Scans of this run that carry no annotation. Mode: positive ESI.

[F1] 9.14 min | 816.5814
<pre>
146.9677  7
163.1292  6
184.0619  100
185.0638  30
207.9861  22
552.4929  6
629.5459  9
630.5565  7
756.5417  9
757.5523  7
758.4996  7
759.5089  7
760.5670  8
816.5870  12
</pre>

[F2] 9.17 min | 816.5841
<pre>
146.9711  13
184.0610  100
186.0703  17
207.9867  11
551.4940  11
606.5436  9
629.5463  8
631.5617  16
697.4627  11
698.4891  10
756.5529  16
757.5474  11
758.5080  13
760.5257  11
</pre>

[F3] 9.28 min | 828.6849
<pre>
72.9768  9
86.0791  9
159.0768  10
184.0629  100
185.0672  15
341.0363  10
442.1698  9
478.3238  9
552.2318  10
656.8793  11
707.5059  9
771.4828  12
825.6518  10
828.6973  12
</pre>

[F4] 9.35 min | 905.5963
<pre>
146.9671  26
184.0634  28
271.2465  19
283.0111  22
305.9745  24
342.3044  23
627.5292  100
628.5322  77
629.5543  22
630.5465  23
664.6061  17
757.5479  26
782.5632  23
903.7191  18
</pre>

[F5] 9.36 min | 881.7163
<pre>
87.0350  14
184.0632  100
283.0113  21
286.8464  14
305.9731  20
352.1465  15
603.5341  79
764.2902  14
792.5946  16
819.6008  16
821.6397  16
877.6771  17
878.6860  14
879.5643  14
</pre>

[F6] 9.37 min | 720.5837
<pre>
108.0659  9
163.9916  15
171.9372  8
184.0618  100
185.0698  13
186.0637  8
197.0690  8
265.2429  8
280.3087  8
313.2649  8
327.2830  9
361.2740  8
718.5784  10
720.5797  13
</pre>

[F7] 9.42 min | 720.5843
<pre>
86.0791  7
137.0790  8
184.0631  100
185.0556  7
238.2149  7
283.1680  7
290.8162  7
309.2747  9
336.9408  6
337.2620  6
339.2885  11
361.2682  13
400.7988  7
698.4659  7
</pre>

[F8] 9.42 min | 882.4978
<pre>
184.0626  100
233.0182  15
282.9406  15
283.0141  24
305.9787  15
317.0564  14
464.3370  15
482.1098  15
603.5356  48
604.5376  41
605.5396  15
606.5707  16
627.5390  17
880.7059  28
</pre>

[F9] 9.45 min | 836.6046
<pre>
86.0766  20
146.9678  69
184.0609  100
320.0114  21
362.4152  18
577.5167  19
578.5092  21
651.5202  24
653.5485  27
721.5322  19
747.5081  26
773.4973  24
777.5798  20
790.5493  22
</pre>

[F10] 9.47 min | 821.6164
<pre>
146.9681  29
184.0620  100
186.0652  15
296.8675  16
351.1205  17
522.5788  15
580.3474  15
640.5750  15
756.5471  32
757.5530  17
760.5758  15
761.5434  17
817.6050  15
818.5944  18
</pre>

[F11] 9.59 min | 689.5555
<pre>
128.9422  10
184.0081  13
184.0623  100
185.0701  14
230.0384  11
230.9711  12
235.1319  13
296.8885  10
299.0952  10
321.9599  10
339.2947  11
398.2237  18
416.2267  11
686.7257  11
</pre>

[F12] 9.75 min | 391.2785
<pre>
99.1171  11
103.9917  9
106.8455  11
112.9118  9
116.0816  8
121.0148  11
146.0091  12
148.0437  7
149.0090  100
150.0170  11
184.8745  15
206.8916  7
245.0997  8
276.1462  8
</pre>

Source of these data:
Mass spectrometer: maXis
Method: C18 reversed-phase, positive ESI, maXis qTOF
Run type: blank
Data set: Cross Sectional CF Sputum Samples
Keywords: cystic fibrosis, sputum
